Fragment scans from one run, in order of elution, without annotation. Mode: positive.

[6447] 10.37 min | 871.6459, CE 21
109.067 105
118.963 117
184.074 375
209.201 999
232.839 104
375.314 113
415.066 108
701.880 121
721.139 113
862.428 116
863.700 119

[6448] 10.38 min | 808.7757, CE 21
97.105 170
99.990 144
102.128 999
184.074 374
186.958 137
204.803 153
210.822 138
469.517 148
598.303 157
638.054 136

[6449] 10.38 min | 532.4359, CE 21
142.123 999
166.914 294
203.849 310
234.855 257
306.149 325

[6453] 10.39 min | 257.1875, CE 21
65.047 10
166.129 11
195.013 33
257.187 999

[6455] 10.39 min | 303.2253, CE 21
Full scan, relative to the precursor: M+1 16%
102.128 999
128.962 92
152.895 100
201.093 93
203.085 420
272.036 85

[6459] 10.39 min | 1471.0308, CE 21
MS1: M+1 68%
278.940 912
575.501 551
576.508 472
601.517 721
602.521 388
627.534 266
628.536 271
818.102 257
853.432 349
869.432 387
871.444 999
879.444 348
897.460 872
1399.315 259

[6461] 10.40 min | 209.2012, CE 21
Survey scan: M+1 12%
149.023 47
167.034 9
209.201 999

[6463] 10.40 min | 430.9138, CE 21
60.081 63
62.013 37
64.978 136
158.964 999
233.811 35
236.935 36
255.749 38
311.295 50
373.278 41
430.916 193

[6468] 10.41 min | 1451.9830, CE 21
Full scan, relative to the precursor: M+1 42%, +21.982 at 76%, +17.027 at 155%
202.066 97
256.958 102
274.970 198
575.504 341
597.487 85
601.517 113
602.525 73
603.533 163
623.497 72
625.518 144
635.260 72
877.489 132
1017.219 72
1451.983 999

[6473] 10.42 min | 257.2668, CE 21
52.065 8
195.012 17
196.005 15
226.770 8
248.038 7
257.267 999

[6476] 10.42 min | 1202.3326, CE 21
149.045 441
221.084 789
225.043 461
239.095 419
281.051 434
299.062 777
341.018 417
355.070 999
356.070 523
359.029 535
360.029 208
415.037 304
429.088 583
430.090 310

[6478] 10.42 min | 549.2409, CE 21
74.096 205
101.984 184
158.963 184
203.085 999
246.902 194
284.719 198
308.913 219
382.115 215

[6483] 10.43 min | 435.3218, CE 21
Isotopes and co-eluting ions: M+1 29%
111.972 339
178.203 388
179.146 359
276.837 435
425.340 380
435.326 999

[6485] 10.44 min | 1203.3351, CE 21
149.045 629
221.084 853
225.043 405
239.094 552
281.051 576
299.061 532
300.063 365
301.059 543
355.070 999
356.071 650
357.069 751
359.029 521
361.026 400
431.087 550

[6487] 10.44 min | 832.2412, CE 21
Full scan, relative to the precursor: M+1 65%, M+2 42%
158.964 73
170.191 72
184.073 324
202.066 79
221.085 66
239.095 68
281.051 81
299.063 139
355.070 561
359.029 73
415.037 99
429.090 76
791.556 64
832.239 999

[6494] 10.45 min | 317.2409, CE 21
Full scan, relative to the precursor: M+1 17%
102.128 999
149.861 91
205.762 111
299.161 139

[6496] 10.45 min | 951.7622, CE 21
132.886 31
155.833 32
184.073 999
202.066 48
218.978 32
293.688 32

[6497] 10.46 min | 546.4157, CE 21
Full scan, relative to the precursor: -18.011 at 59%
72.090 999
89.060 779
145.132 765
156.139 978
160.132 886
187.225 819
195.902 765
332.740 866
351.071 830

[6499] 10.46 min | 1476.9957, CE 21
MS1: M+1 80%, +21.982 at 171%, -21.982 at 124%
274.969 315
348.377 31
575.505 82
576.507 79
601.515 73
602.520 67
603.533 55
627.535 42
874.479 38
875.489 31
876.491 50
901.495 70
902.500 72
1476.996 999

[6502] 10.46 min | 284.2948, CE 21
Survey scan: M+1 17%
284.056 11
284.295 999

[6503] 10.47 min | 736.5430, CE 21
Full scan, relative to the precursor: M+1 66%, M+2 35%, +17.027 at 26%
80.948 29
129.875 23
219.918 23
263.995 23
495.264 69
551.326 96
607.203 27
607.391 181
663.454 125
736.542 999

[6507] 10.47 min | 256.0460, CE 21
88.076 83
125.107 104
194.009 522
256.046 999

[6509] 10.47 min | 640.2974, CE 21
70.917 124
102.128 999
103.131 196
208.787 135
234.214 125
312.106 142
361.353 120
384.312 140
424.378 131
443.150 151
538.540 172
539.930 129

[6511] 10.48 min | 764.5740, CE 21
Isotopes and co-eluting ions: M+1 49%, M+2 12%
102.128 999
551.328 11
607.392 14
663.455 13
764.574 407

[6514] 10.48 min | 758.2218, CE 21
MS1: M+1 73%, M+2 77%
149.045 70
184.073 262
221.085 67
225.043 65
239.095 66
281.051 196
299.062 240
341.018 94
355.070 78
359.028 124
415.037 129
429.088 90
503.108 125
758.221 999

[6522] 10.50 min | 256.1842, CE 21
88.076 7
125.107 6
194.009 53
256.184 999

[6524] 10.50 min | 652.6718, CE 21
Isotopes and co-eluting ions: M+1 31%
71.965 62
88.112 999
150.972 68
348.037 65
565.567 68
579.195 62
593.590 81
652.672 376

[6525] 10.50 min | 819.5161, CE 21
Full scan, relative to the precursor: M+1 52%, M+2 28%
120.053 354
156.175 999
333.114 263
429.240 375
634.584 465

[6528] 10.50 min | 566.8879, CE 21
158.964 759
281.294 415
282.280 907
282.298 401
283.282 999
299.306 556
300.310 791
309.325 458
310.311 759
310.331 520
311.313 713
327.337 618
328.340 793
430.913 525

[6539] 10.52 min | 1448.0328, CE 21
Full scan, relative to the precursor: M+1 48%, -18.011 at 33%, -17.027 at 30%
278.940 107
370.064 82
575.502 999
576.507 629
577.516 136
603.535 857
604.536 625
783.583 90
853.439 104
871.340 86
871.448 258
873.464 284
1401.382 102
1431.018 462

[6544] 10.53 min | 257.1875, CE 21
50.950 14
106.883 12
138.070 12
189.905 11
195.012 39
196.005 17
257.187 999

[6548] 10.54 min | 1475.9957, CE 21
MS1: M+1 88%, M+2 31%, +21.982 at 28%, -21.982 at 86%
274.970 162
278.940 50
575.503 82
576.505 36
599.502 32
601.517 48
603.533 45
604.536 37
627.532 34
849.461 41
872.448 36
873.459 57
901.491 67
1475.985 999

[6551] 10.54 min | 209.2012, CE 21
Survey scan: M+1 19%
149.023 41
167.034 8
209.201 999

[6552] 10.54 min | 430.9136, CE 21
60.081 96
64.977 172
158.964 999
181.072 32
430.915 196

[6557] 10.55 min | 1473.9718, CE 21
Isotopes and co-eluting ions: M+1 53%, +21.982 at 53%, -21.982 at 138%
198.974 15
278.941 72
296.951 57
575.501 70
603.534 55
713.268 13
717.439 22
745.473 17
853.432 76
871.446 118
881.464 63
899.479 145
1084.874 12
1473.972 999

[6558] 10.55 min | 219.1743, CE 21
106.953 18
177.091 20
219.174 999

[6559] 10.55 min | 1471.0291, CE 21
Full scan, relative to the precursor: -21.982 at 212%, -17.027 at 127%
289.748 255
462.542 262
575.503 999
599.501 517
601.041 266
601.518 847
603.533 675
627.533 612
875.412 363
876.421 460
877.439 467
1454.016 728

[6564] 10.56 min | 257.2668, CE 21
60.973 9
90.860 7
175.126 9
195.013 19
196.006 14
257.267 999

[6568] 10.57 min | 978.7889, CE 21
184.073 950
198.148 55
446.897 57
516.605 57
574.174 53
978.788 999

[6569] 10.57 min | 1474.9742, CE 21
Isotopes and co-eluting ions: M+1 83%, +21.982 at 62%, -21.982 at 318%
278.940 80
296.951 45
575.503 54
576.504 40
603.536 53
604.536 36
854.436 35
871.447 75
872.452 58
881.463 46
882.470 34
899.483 60
900.481 57
1474.977 999

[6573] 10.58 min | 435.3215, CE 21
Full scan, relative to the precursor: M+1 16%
77.946 253
144.952 289
333.023 309
405.413 277
435.326 999

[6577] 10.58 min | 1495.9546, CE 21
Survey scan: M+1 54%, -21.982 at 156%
546.116 10
599.212 13
621.193 15
823.368 10
875.420 121
901.437 13
903.450 117
904.445 11
921.455 13
1191.716 18
1213.700 18
1241.735 16
1423.251 10
1495.955 999

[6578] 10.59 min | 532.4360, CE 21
60.286 380
67.309 384
69.147 496
72.843 338
123.162 359
124.465 413
142.123 999
249.237 380

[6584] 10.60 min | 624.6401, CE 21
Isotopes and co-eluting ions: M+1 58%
83.907 62
88.112 999
142.845 57
221.085 111
225.043 110
226.257 54
299.306 60
358.736 57
369.122 66
513.256 126
565.565 279
624.633 520

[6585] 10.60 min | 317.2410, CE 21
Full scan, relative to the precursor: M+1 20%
87.101 139
102.128 999
212.979 139

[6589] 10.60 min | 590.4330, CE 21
102.128 999
125.859 156
163.859 165
237.930 179
283.982 165
358.862 165
590.426 472

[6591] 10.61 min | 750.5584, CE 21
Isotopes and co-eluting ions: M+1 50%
88.112 999
551.327 14
663.454 18
750.558 580

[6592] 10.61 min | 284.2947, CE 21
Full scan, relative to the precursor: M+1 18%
284.056 11
284.295 999

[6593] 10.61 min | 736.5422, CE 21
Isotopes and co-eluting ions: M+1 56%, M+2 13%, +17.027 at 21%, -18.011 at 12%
101.011 28
105.005 27
194.030 24
246.803 24
495.265 33
551.329 97
571.412 28
607.390 126
663.453 149
712.796 26
736.543 999

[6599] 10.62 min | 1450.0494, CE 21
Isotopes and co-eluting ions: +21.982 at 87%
162.874 330
228.793 370
274.968 961
447.191 331
575.504 735
576.507 551
577.507 528
601.522 472
604.536 494
605.543 999
641.962 375
1347.513 435
1433.025 407
1443.233 647

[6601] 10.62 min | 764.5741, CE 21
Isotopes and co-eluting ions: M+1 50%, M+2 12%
102.128 999
607.390 16
663.454 13
764.574 372

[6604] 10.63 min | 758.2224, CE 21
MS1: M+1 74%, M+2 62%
149.045 49
184.073 159
221.085 68
239.095 56
281.051 130
295.102 32
299.062 326
341.019 46
355.069 130
359.029 140
415.037 115
429.089 99
503.107 92
758.222 999

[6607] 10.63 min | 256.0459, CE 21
88.076 78
125.107 77
194.009 636
256.046 999

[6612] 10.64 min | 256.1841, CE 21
88.076 6
125.107 10
194.009 50
256.184 999

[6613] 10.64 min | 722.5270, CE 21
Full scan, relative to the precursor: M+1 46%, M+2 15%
88.942 22
138.955 20
146.990 20
176.869 19
465.771 20
495.268 97
551.328 250
607.391 293
663.453 348
689.237 25
722.527 999

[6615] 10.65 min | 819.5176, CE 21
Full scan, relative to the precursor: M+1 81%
130.862 801
132.115 999
134.059 798
174.813 928
177.153 842
341.077 886
359.921 919
420.805 838
566.156 843

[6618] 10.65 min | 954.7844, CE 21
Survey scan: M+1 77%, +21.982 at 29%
171.829 24
184.073 975
696.801 29
776.488 29
865.667 27
954.788 999

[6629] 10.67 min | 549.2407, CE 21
75.992 459
95.940 378
97.906 424
111.966 417
188.899 469
285.057 473
413.264 999

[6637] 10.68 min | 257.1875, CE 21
53.014 11
86.888 12
102.877 11
131.131 11
195.013 45
196.005 12
239.877 12
257.188 999

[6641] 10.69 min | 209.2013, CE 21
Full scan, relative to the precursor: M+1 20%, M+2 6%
149.023 39
167.034 7
209.201 999

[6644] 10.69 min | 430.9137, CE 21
60.081 82
64.978 122
65.925 37
149.154 41
158.964 999
228.111 38
318.732 44
430.915 214

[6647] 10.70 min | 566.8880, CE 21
99.997 334
158.964 999
282.278 746
282.298 626
283.282 890
300.310 619
309.328 498
310.310 737
310.330 384
311.313 549
328.340 585
410.336 341
430.913 532
438.768 351

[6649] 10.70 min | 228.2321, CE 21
168.175 112
228.232 999

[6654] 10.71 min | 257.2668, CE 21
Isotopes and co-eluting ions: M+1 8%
52.941 10
195.013 24
196.005 20
257.267 999

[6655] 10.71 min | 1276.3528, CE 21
149.045 109
221.084 189
225.043 108
239.095 123
281.051 131
285.010 45
295.103 46
299.062 193
341.018 59
355.070 338
359.028 123
415.036 96
429.088 140
1276.352 999

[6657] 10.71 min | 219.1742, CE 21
127.899 21
177.091 24
202.066 37
219.174 999

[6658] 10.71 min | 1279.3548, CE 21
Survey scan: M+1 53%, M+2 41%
149.045 621
221.084 940
225.043 626
239.095 681
281.051 427
299.062 739
300.062 395
355.070 999
356.071 652
357.068 734
417.034 310
429.088 347
431.086 498
1263.326 304

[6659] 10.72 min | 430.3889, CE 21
51.044 41
54.074 40
60.081 161
64.977 122
92.874 38
98.984 40
155.937 38
158.964 999
296.178 44
312.209 41
430.389 136

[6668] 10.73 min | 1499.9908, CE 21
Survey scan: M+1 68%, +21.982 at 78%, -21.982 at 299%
202.097 40
278.941 84
296.951 85
378.182 38
535.497 37
601.517 73
603.534 93
881.470 60
897.461 133
899.477 109
1096.040 39
1231.586 39
1403.656 37
1499.990 999

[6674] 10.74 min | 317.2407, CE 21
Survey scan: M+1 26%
58.907 100
67.000 101
94.108 90
102.128 999
112.128 98
112.862 96
267.958 99
278.826 141
302.785 111

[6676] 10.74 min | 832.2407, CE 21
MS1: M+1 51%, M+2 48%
158.964 103
184.074 212
215.980 54
221.085 151
239.095 155
281.051 101
299.062 198
355.070 677
359.030 108
452.402 65
832.242 999

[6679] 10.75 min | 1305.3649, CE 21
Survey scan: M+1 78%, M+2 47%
155.929 167
235.162 176
241.033 166
243.843 167
251.952 182
373.659 179
449.109 208
1241.575 176
1305.364 999

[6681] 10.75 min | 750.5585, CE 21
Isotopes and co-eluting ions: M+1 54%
88.112 999
551.327 16
607.392 15
663.454 18
750.558 560

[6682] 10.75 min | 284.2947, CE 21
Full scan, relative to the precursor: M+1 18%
284.056 13
284.295 999

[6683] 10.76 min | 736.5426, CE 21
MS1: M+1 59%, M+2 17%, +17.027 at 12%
179.907 23
323.984 24
495.266 55
551.329 81
607.390 133
663.451 80
718.745 52
736.542 999

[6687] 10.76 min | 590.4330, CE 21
80.091 175
102.128 999
142.835 152
202.089 312
472.921 163
590.425 260

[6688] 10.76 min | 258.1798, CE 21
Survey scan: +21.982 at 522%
77.002 47
100.133 43
108.080 47
159.153 42
196.005 96
231.190 40
258.179 999

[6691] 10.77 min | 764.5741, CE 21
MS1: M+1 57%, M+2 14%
102.128 999
103.131 11
607.391 11
663.452 16
764.574 383

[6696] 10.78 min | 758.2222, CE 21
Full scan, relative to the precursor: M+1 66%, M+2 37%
149.045 82
184.074 198
221.085 78
225.043 42
239.095 54
281.052 146
299.062 315
341.019 70
355.070 161
359.029 142
415.037 104
429.088 144
503.108 58
758.222 999

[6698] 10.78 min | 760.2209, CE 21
81.062 37
103.941 32
149.045 47
158.964 32
184.073 999
185.077 49
299.061 113
300.063 65
357.067 43
359.028 58
505.106 34
538.964 36
760.219 625

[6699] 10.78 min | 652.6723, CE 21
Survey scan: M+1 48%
88.112 999
98.103 137
183.091 120
184.903 131
204.185 124
219.893 126

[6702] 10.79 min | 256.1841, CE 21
125.107 8
194.009 53
256.184 999

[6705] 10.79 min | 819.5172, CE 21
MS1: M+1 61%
90.970 501
103.936 541
129.942 539
156.175 999
278.799 548
308.995 566
357.786 605
535.069 575
733.779 584

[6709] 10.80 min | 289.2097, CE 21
88.112 999
158.964 315
185.076 188

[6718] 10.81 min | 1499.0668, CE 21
202.078 867
323.216 156
357.066 153
451.667 156
453.810 143
582.888 164
601.523 169
603.534 999
627.534 803
629.537 164
981.000 150
1002.941 149
1463.107 179
1482.032 263

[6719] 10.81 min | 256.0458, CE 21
194.009 704
202.078 103
256.046 999

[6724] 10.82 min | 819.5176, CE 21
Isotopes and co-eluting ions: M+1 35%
127.146 173
202.077 999
413.265 264
490.365 198
599.342 185
615.155 209

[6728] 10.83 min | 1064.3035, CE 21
202.078 654
223.064 139
285.010 224
299.062 204
341.018 130
355.070 999
356.070 262
359.028 324
371.100 581
372.101 253
391.445 143
429.088 304
446.122 145
1064.305 147

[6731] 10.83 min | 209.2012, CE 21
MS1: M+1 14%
127.123 5
149.023 48
167.034 6
202.078 15
209.201 999

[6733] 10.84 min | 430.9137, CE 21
60.081 111
64.978 150
158.964 999
166.154 33
359.382 34
367.883 46
395.470 35
430.915 166

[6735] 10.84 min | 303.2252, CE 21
57.955 80
58.013 75
102.128 999
132.011 92
202.078 577
291.848 100

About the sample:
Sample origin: Homo sapiens; human cytomegalovirus
Instrument: Thermo Orbitrap Exploris 240
Preparation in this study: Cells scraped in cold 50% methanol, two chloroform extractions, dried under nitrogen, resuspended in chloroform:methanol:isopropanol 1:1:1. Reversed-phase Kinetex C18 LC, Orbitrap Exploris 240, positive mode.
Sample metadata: method: positive mode, reversed phase C18; material: cultured primary fibroblast cells; time: 72 hours post infection; dose: 100 ug/mL; strain: primary human foreskin fibroblasts (HFF); treatment: HCMV infection with phosphonoacetic acid
Title: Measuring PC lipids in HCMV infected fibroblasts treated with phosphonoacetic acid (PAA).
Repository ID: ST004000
